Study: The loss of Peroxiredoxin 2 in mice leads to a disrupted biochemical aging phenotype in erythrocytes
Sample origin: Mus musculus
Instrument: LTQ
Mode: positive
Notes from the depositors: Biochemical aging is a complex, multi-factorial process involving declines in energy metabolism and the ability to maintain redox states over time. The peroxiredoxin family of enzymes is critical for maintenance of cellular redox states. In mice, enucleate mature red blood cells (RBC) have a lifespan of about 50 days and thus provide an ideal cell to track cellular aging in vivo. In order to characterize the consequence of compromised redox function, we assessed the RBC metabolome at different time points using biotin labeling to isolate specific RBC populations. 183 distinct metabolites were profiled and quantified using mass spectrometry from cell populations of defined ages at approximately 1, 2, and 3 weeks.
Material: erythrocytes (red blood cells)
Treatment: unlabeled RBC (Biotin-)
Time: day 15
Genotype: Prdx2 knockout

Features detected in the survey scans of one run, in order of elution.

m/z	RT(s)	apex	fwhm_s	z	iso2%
258.1	309	4.6e4	3	-	-
104.2	309	4.5e4	4	-	-
257.2	309	4.5e4	4	-	-
369.4	309	3.9e4	2	-	-
271.2	309	3.9e4	2	-	-
388.3	309	3.8e4	2	-	-
307.2	309	3.6e4	7	-	-
526.6	309	3.5e4	4	-	-
321.2	309	3.5e4	2	-	-
824.5	309	3.3e4	4	-	-
783.7	309	3.2e4	2	-	-
829.5	309	3.1e4	2	-	-
425.3	309	3.1e4	4	-	-
314.2	309	3.1e4	3	-	-
221.2	309	3.0e4	6	-	-
840.4	309	2.8e4	4	-	-
465.4	309	2.7e4	2	-	-
658.5	309	2.6e4	8	-	-
853.8	309	2.6e4	3	-	-
371.4	309	2.5e4	4	-	-
802.5	309	2.5e4	3	-	-
608.2	309	2.2e4	3	-	-
554.7	309	2.1e4	4	-	-
527.7	309	2.1e4	2	-	-
486.3	309	2.1e4	2	-	-
379.4	309	1.9e4	12	-	-
652.5	309	1.9e4	6	-	-
451.3	309	1.9e4	6	-	-
468.2	309	1.8e4	4	-	-
444.3	309	1.7e4	6	-	-
852.3	309	1.6e4	4	-	-
520.6	309	1.6e4	4	-	-
518.7	309	1.6e4	4	-	-
494.9	309	1.6e4	6	-	-
831.4	309	1.6e4	3	-	-
564.7	309	1.4e4	3	-	-
637.4	309	1.4e4	2	-	-
588.5	309	1.4e4	7	-	-
387.2	309	7.3e4	2	-	-
364.1	309	6.4e4	3	-	-
299.2	309	5.3e4	4	-	-
718.2	309	5.2e4	3	-	-
328.0	309	5.0e4	2	-	-
409.4	309	5.0e4	6	-	-
405.1	309	4.1e4	3	-	-
333.2	309	3.9e4	3	-	-
672.5	309	3.5e4	4	1	-
408.3	309	3.4e4	6	-	-
503.4	309	3.3e4	13	-	-
719.6	309	2.4e4	3	-	-
378.2	309	2.3e4	8	-	-
554.1	309	2.1e4	4	-	-
366.2	309	2.0e4	3	-	-
574.6	309	1.5e4	3	-	-
716.3	309	1.5e4	2	-	-
566.1	309	1.3e4	3	-	-
505.3	310	8.2e4	4	-	-
319.2	310	7.5e4	2	-	-
329.3	310	7.4e4	4	-	-
320.0	310	7.3e4	2	-	-
477.9	310	7.1e4	4	-	-
275.2	310	6.3e4	2	-	-
292.1	310	6.1e4	2	-	-
541.1	310	4.1e4	2	-	-
669.8	310	3.7e4	2	-	-
859.2	310	3.5e4	6	-	-
668.9	310	3.5e4	3	-	-
238.2	310	3.2e4	3	-	-
532.2	310	2.1e4	2	-	-
692.4	310	2.1e4	3	-	-
833.5	310	1.8e4	3	-	-
485.3	310	1.7e4	11	-	-
501.2	310	1.2e4	4	-	-
276.0	310	8.4e4	2	-	-
243.2	310	7.4e4	3	-	-
478.9	310	5.9e4	4	1	-
543.8	310	5.9e4	1	-	-
695.3	310	5.6e4	2	-	-
293.2	310	3.8e4	2	-	-
667.7	310	3.2e4	2	-	-
341.3	310	2.9e4	3	-	-
350.6	310	2.8e4	5	-	-
621.6	310	2.6e4	3	-	-
506.0	310	2.3e4	3	-	-
578.5	310	2.2e4	3	-	-
697.0	310	2.1e4	2	-	-
139.1	310	2.0e4	23	-	-
816.6	310	2.0e4	5	-	-
646.1	310	1.9e4	3	-	-
682.4	310	1.9e4	3	-	-
518.2	310	1.6e4	2	-	-
681.1	310	1.5e4	4	-	-
586.4	310	1.5e4	3	-	-
351.4	310	7.6e4	3	-	-
754.4	310	6.2e4	2	1	-
694.3	310	5.8e4	4	-	-
291.2	310	4.6e4	2	-	-
765.7	310	2.8e4	3	1	-
476.4	310	2.0e4	5	-	-
560.4	310	1.2e4	5	-	-
